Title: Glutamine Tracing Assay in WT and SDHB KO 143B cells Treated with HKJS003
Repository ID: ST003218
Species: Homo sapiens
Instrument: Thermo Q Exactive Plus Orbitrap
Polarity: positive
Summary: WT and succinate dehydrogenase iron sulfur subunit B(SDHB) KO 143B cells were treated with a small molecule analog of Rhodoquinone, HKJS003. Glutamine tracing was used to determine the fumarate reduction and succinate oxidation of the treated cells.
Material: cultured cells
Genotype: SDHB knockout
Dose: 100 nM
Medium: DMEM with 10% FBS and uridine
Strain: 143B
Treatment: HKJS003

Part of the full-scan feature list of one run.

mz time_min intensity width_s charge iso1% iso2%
122.097 7.73 8.8e4 65 - - -
180.087 7.73 8.2e4 7 - - -
288.153 7.73 7.6e4 13 - - -
241.119 7.73 4.8e4 20 - - -
313.176 7.73 4.2e4 6 - - -
150.091 7.73 4.0e4 30 - - -
365.207 7.73 3.8e4 33 - - -
400.244 7.73 3.8e4 58 - - -
205.068 7.76 3.6e5 7 - - -
307.026 7.76 1.6e5 11 - - -
180.003 7.76 1.4e5 11 - - -
194.085 7.76 1.3e5 49 - - -
205.118 7.76 9.8e4 10 - - -
174.088 7.76 9.2e4 10 - - -
196.073 7.76 8.9e4 19 - - -
221.988 7.76 8.8e4 10 - - -
216.981 7.76 7.3e4 10 - - -
187.108 7.76 7.3e4 14 - - -
182.033 7.76 7.3e4 35 - - -
211.109 7.76 7.1e4 17 - - -
233.107 7.76 6.4e4 12 - - -
292.036 7.76 5.9e4 6 - - -
141.007 7.76 4.7e4 30 - - -
279.947 7.76 3.9e4 6 - - -
168.138 7.76 3.8e4 17 - - -
190.050 7.76 3.0e4 7 - - -
260.172 7.78 3.8e5 13 - - -
247.140 7.78 3.7e5 10 1 12 -
148.043 7.78 3.1e5 10 - - -
70.066 7.78 3.1e5 20 - - -
304.100 7.78 2.5e5 7 - - -
311.139 7.78 2.3e5 7 - - -
106.087 7.78 2.1e5 17 - - -
286.140 7.78 1.8e5 11 - - -
424.115 7.78 1.3e5 9 - - -
191.103 7.78 1.3e5 12 - - -
305.070 7.78 1.3e5 13 - - -
354.134 7.78 1.1e5 9 - - -
271.146 7.78 1.0e5 16 - - -
144.066 7.78 1.0e5 27 - - -
284.197 7.78 9.6e4 9 - - -
349.117 7.78 8.8e4 7 - - -
252.988 7.78 7.5e4 6 - - -
355.131 7.78 7.2e4 10 - - -
150.058 7.78 5.4e4 7 - - -
123.081 7.78 4.2e4 22 - - -
89.060 7.78 4.1e4 25 - - -
357.147 7.78 2.9e4 16 - - -
406.132 7.80 3.5e5 13 1 18 -
252.144 7.80 3.4e5 11 - - -
98.097 7.80 3.4e5 101 - - -
177.069 7.80 2.6e5 9 - - -
198.043 7.80 2.0e5 11 - - -
402.133 7.80 1.7e5 11 - - -
274.187 7.80 1.3e5 9 - - -
190.107 7.80 1.1e5 16 - - -
186.197 7.80 7.9e4 20 - - -
354.077 7.80 7.4e4 6 - - -
441.156 7.80 7.2e4 10 - - -
199.056 7.80 6.4e4 11 - - -
375.117 7.80 5.8e4 6 - - -
186.113 7.80 3.8e4 56 - - -
165.139 7.80 3.1e4 10 - - -
311.110 7.80 3.0e4 11 - - -
104.107 7.83 3.8e5 7 - - -
142.048 7.83 2.6e5 10 - - -
332.095 7.83 2.1e5 10 - - -
283.075 7.83 1.7e5 10 - - -
246.181 7.83 1.7e5 11 - - -
317.025 7.83 1.3e5 10 - - -
385.003 7.83 1.2e5 11 - - -
74.099 7.83 1.2e5 23 - - -
180.062 7.83 1.1e5 14 - - -
602.190 7.83 1.0e5 7 - - -
219.027 7.83 9.9e4 9 - - -
261.093 7.83 9.2e4 10 - - -
142.948 7.83 6.6e4 13 - - -
75.103 7.83 4.2e4 20 - - -
202.108 7.83 3.6e4 9 - - -
380.151 7.85 3.5e5 11 1 31 -
214.067 7.85 3.5e5 11 - - -
146.081 7.85 3.1e5 17 - - -
390.105 7.85 2.8e5 10 - - -
407.075 7.85 2.7e5 10 - - -
383.116 7.85 1.9e5 10 - - -
251.017 7.85 1.7e5 11 - - -
414.102 7.85 1.6e5 9 - - -
157.989 7.85 1.6e5 21 - - -
436.084 7.85 1.5e5 10 - - -
308.115 7.85 1.3e5 10 - - -
338.182 7.85 1.1e5 13 - - -
143.082 7.85 9.4e4 14 - - -
124.041 7.85 8.9e4 14 - - -
281.030 7.85 8.0e4 6 - - -
173.041 7.85 7.8e4 10 - - -
217.067 7.85 7.5e4 10 - - -
230.046 7.85 6.6e4 19 - - -
488.178 7.85 6.6e4 9 - - -
416.097 7.85 6.5e4 6 - - -
101.071 7.85 6.2e4 7 - - -
309.088 7.85 5.2e4 30 - - -
329.100 7.85 5.0e4 6 - - -
330.073 7.85 4.8e4 10 - - -
230.122 7.85 4.6e4 10 - - -
161.092 7.88 2.4e5 11 - - -
330.097 7.88 2.3e5 10 - - -
196.064 7.88 2.3e5 10 - - -
214.012 7.88 2.0e5 10 - - -
244.079 7.88 1.9e5 11 - - -
121.063 7.88 1.7e5 10 - - -
401.214 7.88 1.6e5 11 - - -
140.986 7.88 1.3e5 11 - - -
351.069 7.88 1.3e5 9 - - -
193.095 7.88 1.1e5 13 - - -
105.045 7.88 1.0e5 13 - - -
156.981 7.88 8.9e4 13 - - -
295.043 7.88 8.7e4 9 - - -
179.037 7.88 7.8e4 7 - - -
318.023 7.88 7.5e4 6 - - -
406.079 7.88 7.1e4 9 - - -
101.116 7.88 6.6e4 10 - - -
216.065 7.88 6.2e4 9 - - -
142.142 7.88 6.1e4 19 - - -
89.071 7.88 5.9e4 14 - - -
253.013 7.88 5.1e4 6 - - -
186.124 7.88 4.5e4 17 - - -
219.134 7.90 3.4e5 9 - - -
112.087 7.90 2.0e5 17 - - -
98.060 7.90 1.7e5 16 - - -
93.045 7.90 1.4e5 7 - - -
666.132 7.90 1.3e5 9 - - -
139.988 7.90 1.0e5 9 - - -
206.991 7.90 8.3e4 10 - - -
126.128 7.90 7.4e4 13 - - -
115.087 7.90 6.8e4 17 - - -
120.108 7.90 5.7e4 9 - - -
157.074 7.92 2.0e5 11 - - -
125.000 7.92 1.9e5 6 - - -
309.129 7.92 1.6e5 9 - - -
138.066 7.92 1.5e5 11 - - -
156.083 7.92 1.3e5 6 - - -
198.007 7.92 6.2e4 10 - - -
399.137 7.95 2.4e5 7 - - -
421.132 7.95 1.7e5 7 - - -
89.108 7.95 1.2e5 21 - - -
375.199 7.95 1.1e5 9 - - -
120.102 7.95 6.6e4 30 - - -
277.084 7.97 1.5e5 7 - - -
142.123 7.97 1.3e5 75 - - -
88.113 7.97 1.3e5 102 - - -
156.150 7.97 1.1e5 17 - - -
200.073 7.97 1.1e5 7 - - -
154.059 7.99 3.4e5 20 - - -
281.088 7.99 1.2e5 10 - - -
155.129 7.99 1.1e5 9 - - -
164.092 7.99 1.0e5 13 - - -
530.191 8.02 3.1e5 9 2 66 -
595.154 8.02 2.3e5 9 - - -
134.118 8.02 1.5e5 79 - - -
98.072 8.02 1.4e5 17 - - -
87.079 8.02 1.4e5 11 - - -
75.058 8.04 3.6e5 289 - - -
469.198 8.04 3.4e5 14 - - -
545.181 8.04 2.8e5 13 - - -
658.743 8.04 2.2e5 9 - - -
263.146 8.04 2.1e5 10 - - -
166.027 8.04 2.1e5 9 - - -
118.123 8.04 2.0e5 16 - - -
668.264 8.04 1.8e5 6 - - -
110.060 8.04 1.5e5 9 - - -
269.596 8.04 1.4e5 13 - - -
125.038 8.04 1.2e5 10 - - -
131.118 8.04 1.1e5 26 - - -
772.315 8.07 4.0e5 9 - - -
261.604 8.07 2.8e5 9 - - -
111.056 8.07 2.1e5 30 - - -
98.985 8.07 1.6e5 10 - - -
98.983 8.07 1.6e5 16 - - -
228.171 8.07 1.5e5 81 - - -
115.051 8.07 1.3e5 9 - - -
158.165 8.07 1.3e5 13 - - -
230.186 8.09 2.8e5 11 - - -
71.073 8.09 1.9e5 13 - - -
725.244 8.09 1.3e5 11 - - -
684.191 8.11 3.9e5 6 - - -
662.209 8.11 2.9e5 7 - - -
258.071 8.14 3.6e5 13 - - -
445.163 8.14 3.4e5 13 - - -
427.089 8.14 3.0e5 7 - - -
258.167 8.14 3.0e5 13 - - -
258.084 8.14 2.8e5 7 - - -
258.153 8.14 2.4e5 17 - - -
185.165 8.14 2.3e5 75 - - -
225.173 8.14 2.0e5 30 - - -
433.159 8.14 1.7e5 6 - - -
258.140 8.16 4.1e5 9 - - -
70.066 8.16 4.1e5 6 - - -
116.107 8.16 3.9e5 95 - - -
112.112 8.16 2.3e5 64 - - -
183.149 8.18 1.6e5 20 - - -
